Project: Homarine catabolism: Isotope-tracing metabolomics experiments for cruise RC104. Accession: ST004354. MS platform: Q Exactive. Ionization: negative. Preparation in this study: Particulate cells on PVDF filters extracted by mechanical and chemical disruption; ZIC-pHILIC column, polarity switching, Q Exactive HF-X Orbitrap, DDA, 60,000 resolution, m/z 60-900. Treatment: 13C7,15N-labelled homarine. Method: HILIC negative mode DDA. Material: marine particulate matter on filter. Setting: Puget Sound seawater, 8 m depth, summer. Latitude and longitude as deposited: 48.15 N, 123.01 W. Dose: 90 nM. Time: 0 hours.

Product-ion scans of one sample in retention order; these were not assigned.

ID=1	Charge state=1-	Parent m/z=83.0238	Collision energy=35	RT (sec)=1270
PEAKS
• 65.0132 [24]
• 65.9972 [6]
• 68.0004 [9]
• 83.0238 [999]
//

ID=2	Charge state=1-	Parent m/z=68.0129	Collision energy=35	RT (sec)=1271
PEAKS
• 50.0024 [346]
• 65.9973 [28]
• 68.0129 [999]
//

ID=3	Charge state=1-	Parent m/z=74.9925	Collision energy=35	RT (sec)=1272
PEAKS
• 74.9925 [999]
//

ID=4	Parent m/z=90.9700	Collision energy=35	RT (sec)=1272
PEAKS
• 50.0024 [125]
• 56.0815 [7]
• 59.9661 [10]
• 64.0180 [24]
• 65.0133 [11]
• 67.0363 [7]
• 74.9895 [99]
• 86.0207 [7]
• 90.9701 [999]
//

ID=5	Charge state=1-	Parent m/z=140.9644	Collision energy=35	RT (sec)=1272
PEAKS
• 63.9612 [54]
• 74.9926 [999]
• 114.0086 [33]
//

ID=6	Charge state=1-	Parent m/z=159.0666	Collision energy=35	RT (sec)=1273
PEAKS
• 65.0133 [437]
• 74.9926 [604]
• 78.9176 [841]
• 91.0289 [144]
• 93.0526 [128]
• 106.0399 [999]
• 118.0399 [299]
• 119.0478 [151]
• 132.0557 [599]
• 159.0667 [723]
//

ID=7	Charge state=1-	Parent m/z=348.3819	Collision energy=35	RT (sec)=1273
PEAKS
• 217.0723 [999]
• 273.9297 [246]
• 277.9112 [206]
• 278.9137 [335]
• 286.9328 [202]
• 299.9081 [380]
• 312.9102 [212]
• 321.9035 [291]
• 322.9015 [225]
• 322.9332 [674]
//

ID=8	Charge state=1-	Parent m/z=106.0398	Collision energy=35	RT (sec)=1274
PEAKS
• 64.0180 [108]
• 65.0133 [150]
• 79.0288 [8]
• 106.0398 [999]
//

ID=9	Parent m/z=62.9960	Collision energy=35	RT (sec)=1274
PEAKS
• 62.9961 [999]
//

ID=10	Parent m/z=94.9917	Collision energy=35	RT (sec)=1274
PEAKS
• 76.9688 [782]
• 94.9918 [999]
//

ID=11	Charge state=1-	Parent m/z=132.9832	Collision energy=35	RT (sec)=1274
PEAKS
• 65.0133 [20]
• 74.9925 [84]
• 82.0398 [6]
• 91.0290 [19]
• 93.0001 [20]
• 106.0398 [18]
• 132.9832 [999]
//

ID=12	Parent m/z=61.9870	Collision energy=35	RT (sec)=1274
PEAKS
• 60.9919 [10]
• 61.9872 [999]
• 61.9952 [534]
//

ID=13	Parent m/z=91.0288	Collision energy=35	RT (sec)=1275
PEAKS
• 50.0024 [242]
• 50.9606 [11]
• 59.9661 [15]
• 64.0054 [17]
• 64.0180 [51]
• 65.0132 [15]
• 74.9895 [193]
• 91.0289 [999]
//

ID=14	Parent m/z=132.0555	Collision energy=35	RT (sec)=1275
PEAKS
• 50.0025 [42]
• 64.0180 [69]
• 65.0132 [137]
• 67.0289 [677]
• 74.9925 [187]
• 81.0446 [188]
• 90.0166 [42]
• 91.0289 [999]
• 105.0446 [291]
• 132.0556 [913]
//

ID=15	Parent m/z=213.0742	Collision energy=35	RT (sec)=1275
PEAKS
• 63.9612 [102]
• 64.9690 [207]
• 92.0493 [29]
• 93.0527 [33]
• 136.0427 [29]
• 141.0005 [35]
• 142.0041 [49]
• 147.0998 [75]
• 149.1155 [115]
• 213.0779 [999]
//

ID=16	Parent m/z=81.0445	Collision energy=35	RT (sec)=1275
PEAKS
• 64.0181 [54]
• 65.0133 [178]
• 74.8829 [7]
• 75.9575 [8]
• 81.0445 [999]
//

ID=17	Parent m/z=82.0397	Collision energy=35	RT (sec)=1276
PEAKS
• 55.0177 [32]
• 64.0180 [122]
• 65.9974 [216]
• 66.0086 [87]
• 82.0398 [999]
//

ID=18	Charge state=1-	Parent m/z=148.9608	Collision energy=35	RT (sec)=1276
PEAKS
• 74.9926 [603]
• 106.0398 [46]
• 148.9609 [999]
//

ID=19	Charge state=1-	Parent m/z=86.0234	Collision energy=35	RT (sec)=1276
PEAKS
• 50.2613 [39]
• 51.7399 [36]
• 54.2147 [42]
• 64.3438 [40]
• 68.0130 [49]
• 69.5299 [47]
• 75.7686 [42]
• 79.5057 [36]
• 83.0604 [37]
• 86.0235 [999]
//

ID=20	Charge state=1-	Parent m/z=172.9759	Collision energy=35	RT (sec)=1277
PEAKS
• 65.0133 [122]
• 74.9926 [503]
• 90.9701 [112]
• 119.0240 [86]
• 132.0557 [163]
• 132.9833 [999]
• 146.0351 [157]
• 146.0717 [58]
• 154.9589 [478]
• 172.9761 [829]
//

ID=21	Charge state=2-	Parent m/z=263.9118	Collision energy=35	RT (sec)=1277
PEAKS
• 215.9370 [540]
• 224.9425 [999]
• 224.9538 [231]
• 225.4424 [445]
• 237.9322 [976]
• 238.4326 [336]
• 250.9228 [898]
• 251.4227 [267]
• 259.4282 [335]
• 263.9128 [264]
//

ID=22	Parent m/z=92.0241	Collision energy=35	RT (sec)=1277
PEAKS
• 50.0024 [85]
• 65.0133 [999]
• 92.0241 [603]
//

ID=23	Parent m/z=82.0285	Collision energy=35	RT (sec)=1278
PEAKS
• 55.0177 [19]
• 64.0181 [57]
• 65.9973 [88]
• 66.0086 [47]
• 82.0286 [999]
//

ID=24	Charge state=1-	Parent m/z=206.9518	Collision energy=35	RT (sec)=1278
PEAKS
• 74.9926 [14]
• 132.9832 [77]
• 188.9409 [6]
• 206.9519 [999]
//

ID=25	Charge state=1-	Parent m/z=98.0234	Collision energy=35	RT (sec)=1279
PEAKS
• 50.0020 [21]
• 50.0189 [23]
• 66.0086 [30]
• 80.0241 [37]
• 98.0235 [999]
//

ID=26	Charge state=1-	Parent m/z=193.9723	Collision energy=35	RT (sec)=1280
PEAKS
• 74.9926 [21]
• 136.9388 [23]
• 162.0368 [15]
• 191.9752 [24]
• 193.9725 [999]
//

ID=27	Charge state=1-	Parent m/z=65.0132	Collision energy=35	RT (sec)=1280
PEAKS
• 64.0055 [24]
• 65.0133 [999]
//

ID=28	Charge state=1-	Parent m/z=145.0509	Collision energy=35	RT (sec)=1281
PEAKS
• 65.0133 [75]
• 77.0133 [100]
• 90.0086 [32]
• 91.0289 [46]
• 104.0244 [41]
• 118.0399 [999]
• 119.0239 [35]
• 145.0509 [512]
//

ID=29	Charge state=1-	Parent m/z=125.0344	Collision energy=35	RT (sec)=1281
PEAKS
• 65.9973 [544]
• 67.0290 [999]
• 68.0129 [230]
• 97.0394 [240]
• 125.0345 [829]
//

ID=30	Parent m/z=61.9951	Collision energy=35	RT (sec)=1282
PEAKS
• 60.9919 [9]
• 61.9872 [999]
• 61.9952 [514]
//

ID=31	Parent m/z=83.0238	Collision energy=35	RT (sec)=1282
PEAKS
• 65.0133 [21]
• 68.0004 [7]
• 83.0238 [999]
//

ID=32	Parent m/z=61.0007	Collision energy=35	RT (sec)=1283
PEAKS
• 60.9919 [999]
//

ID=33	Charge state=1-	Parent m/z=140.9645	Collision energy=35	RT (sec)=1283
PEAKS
• 63.9612 [61]
• 74.9926 [999]
//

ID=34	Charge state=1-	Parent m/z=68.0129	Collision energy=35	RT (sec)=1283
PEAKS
• 50.0024 [382]
• 65.9973 [35]
• 68.0130 [999]
//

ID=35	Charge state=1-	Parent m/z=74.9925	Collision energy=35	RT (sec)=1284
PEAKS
• 59.9661 [5]
• 74.9926 [999]
//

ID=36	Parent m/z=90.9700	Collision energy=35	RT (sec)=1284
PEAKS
• 50.0024 [66]
• 59.0819 [8]
• 59.9662 [11]
• 74.9895 [92]
• 78.0663 [8]
• 78.8792 [7]
• 90.9701 [999]
//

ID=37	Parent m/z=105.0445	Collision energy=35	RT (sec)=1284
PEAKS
• 64.0180 [216]
• 65.0133 [60]
• 66.9351 [9]
• 72.8970 [12]
• 72.9390 [10]
• 76.9902 [14]
• 78.0337 [24]
• 105.0446 [999]
//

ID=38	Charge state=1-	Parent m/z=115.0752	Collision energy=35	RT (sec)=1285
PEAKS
• 59.0126 [60]
• 71.0126 [103]
• 71.0491 [221]
• 73.0395 [303]
• 74.9926 [576]
• 75.9085 [42]
• 89.0133 [123]
• 95.9878 [47]
• 109.1225 [48]
• 115.0753 [999]
//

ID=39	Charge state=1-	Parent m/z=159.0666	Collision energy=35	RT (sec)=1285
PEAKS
• 65.0133 [525]
• 74.9926 [565]
• 78.9176 [866]
• 91.0289 [138]
• 93.0526 [170]
• 106.0399 [999]
• 118.0400 [293]
• 119.0478 [172]
• 132.0556 [592]
• 159.0667 [750]
//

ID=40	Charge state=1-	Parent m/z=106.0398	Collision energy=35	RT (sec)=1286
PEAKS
• 64.0180 [113]
• 65.0133 [155]
• 79.0289 [6]
• 106.0398 [999]
//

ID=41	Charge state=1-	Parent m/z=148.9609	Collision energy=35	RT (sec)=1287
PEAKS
• 65.9973 [18]
• 74.9926 [579]
• 106.0399 [47]
• 148.9609 [999]
//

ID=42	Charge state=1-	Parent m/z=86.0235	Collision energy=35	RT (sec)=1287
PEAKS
• 61.0623 [38]
• 63.9955 [46]
• 83.0670 [36]
• 86.0235 [999]
//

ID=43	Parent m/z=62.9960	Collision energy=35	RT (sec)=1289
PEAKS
• 60.9919 [5]
• 62.9961 [999]
//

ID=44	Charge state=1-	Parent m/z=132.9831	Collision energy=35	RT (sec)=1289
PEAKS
• 65.0134 [16]
• 67.0289 [7]
• 74.9926 [80]
• 91.0290 [21]
• 92.0243 [6]
• 92.0323 [6]
• 93.0001 [20]
• 106.0398 [16]
• 132.9833 [999]
//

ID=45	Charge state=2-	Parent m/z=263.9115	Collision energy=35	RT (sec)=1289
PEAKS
• 215.9372 [440]
• 224.9426 [999]
• 224.9538 [241]
• 237.9322 [803]
• 238.4322 [310]
• 250.9106 [225]
• 250.9228 [600]
• 259.4282 [328]
• 259.9266 [361]
• 263.9113 [365]
//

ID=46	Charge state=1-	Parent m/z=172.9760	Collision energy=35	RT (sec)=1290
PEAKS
• 65.0133 [74]
• 74.9925 [519]
• 90.9701 [84]
• 91.0289 [48]
• 119.0239 [68]
• 132.0556 [130]
• 132.9832 [999]
• 146.0351 [132]
• 154.9589 [474]
• 172.9760 [886]
//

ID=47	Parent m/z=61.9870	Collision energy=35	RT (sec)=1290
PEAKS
• 60.9919 [9]
• 61.9872 [999]
• 61.9952 [535]
//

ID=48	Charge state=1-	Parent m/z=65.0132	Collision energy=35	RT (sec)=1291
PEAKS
• 64.0055 [28]
• 65.0133 [999]
//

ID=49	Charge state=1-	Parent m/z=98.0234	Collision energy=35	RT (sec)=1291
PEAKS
• 66.0086 [28]
• 70.0286 [43]
• 77.0167 [15]
• 80.0129 [23]
• 80.0242 [22]
• 83.0757 [18]
• 87.0322 [21]
• 98.0235 [999]
//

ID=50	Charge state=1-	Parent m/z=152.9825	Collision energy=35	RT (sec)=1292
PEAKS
• 65.9973 [10]
• 74.9925 [41]
• 78.9578 [18]
• 81.0445 [11]
• 82.0286 [15]
• 82.0397 [12]
• 94.9917 [12]
• 111.0552 [13]
• 134.9595 [22]
• 152.9826 [999]
//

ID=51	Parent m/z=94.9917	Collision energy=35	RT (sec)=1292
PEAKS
• 76.9688 [792]
• 94.9918 [999]
//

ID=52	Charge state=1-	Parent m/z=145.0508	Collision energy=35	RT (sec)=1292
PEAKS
• 64.0180 [56]
• 65.0132 [93]
• 77.0133 [107]
• 105.0320 [42]
• 118.0400 [999]
• 145.0511 [542]
//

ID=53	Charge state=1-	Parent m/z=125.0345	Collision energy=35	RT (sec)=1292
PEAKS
• 58.0286 [262]
• 65.9973 [501]
• 67.0289 [660]
• 68.0129 [246]
• 75.9737 [173]
• 76.0063 [200]
• 80.1100 [152]
• 83.0238 [206]
• 100.0132 [143]
• 125.0345 [999]
//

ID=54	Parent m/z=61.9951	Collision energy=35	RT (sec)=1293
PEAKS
• 60.9919 [10]
• 61.9871 [999]
• 61.9952 [520]
//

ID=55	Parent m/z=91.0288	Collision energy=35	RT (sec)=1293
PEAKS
• 50.0024 [261]
• 58.9486 [18]
• 59.9661 [35]
• 61.9117 [19]
• 64.0053 [20]
• 64.0181 [49]
• 65.0133 [23]
• 70.0714 [18]
• 74.9895 [330]
• 91.0289 [999]
//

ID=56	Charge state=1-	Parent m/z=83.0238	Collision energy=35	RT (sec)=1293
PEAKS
• 65.0133 [22]
• 65.9973 [7]
• 68.0003 [8]
• 83.0238 [999]
//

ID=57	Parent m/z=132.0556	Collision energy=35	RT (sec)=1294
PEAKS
• 50.0023 [50]
• 64.0180 [85]
• 65.0133 [137]
• 67.0289 [683]
• 74.9925 [116]
• 77.0132 [31]
• 81.0446 [192]
• 91.0289 [999]
• 105.0446 [287]
• 132.0556 [947]
//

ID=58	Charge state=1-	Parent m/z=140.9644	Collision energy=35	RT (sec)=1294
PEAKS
• 63.9612 [48]
• 74.9925 [999]
//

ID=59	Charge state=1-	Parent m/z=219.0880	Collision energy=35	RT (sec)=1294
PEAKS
• 65.9972 [719]
• 74.9925 [677]
• 115.8597 [622]
• 154.9514 [606]
• 190.9739 [999]
• 192.9677 [969]
• 219.0877 [946]
//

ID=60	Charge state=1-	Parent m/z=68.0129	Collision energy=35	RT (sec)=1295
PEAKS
• 50.0024 [391]
• 65.9973 [30]
• 68.0130 [999]
//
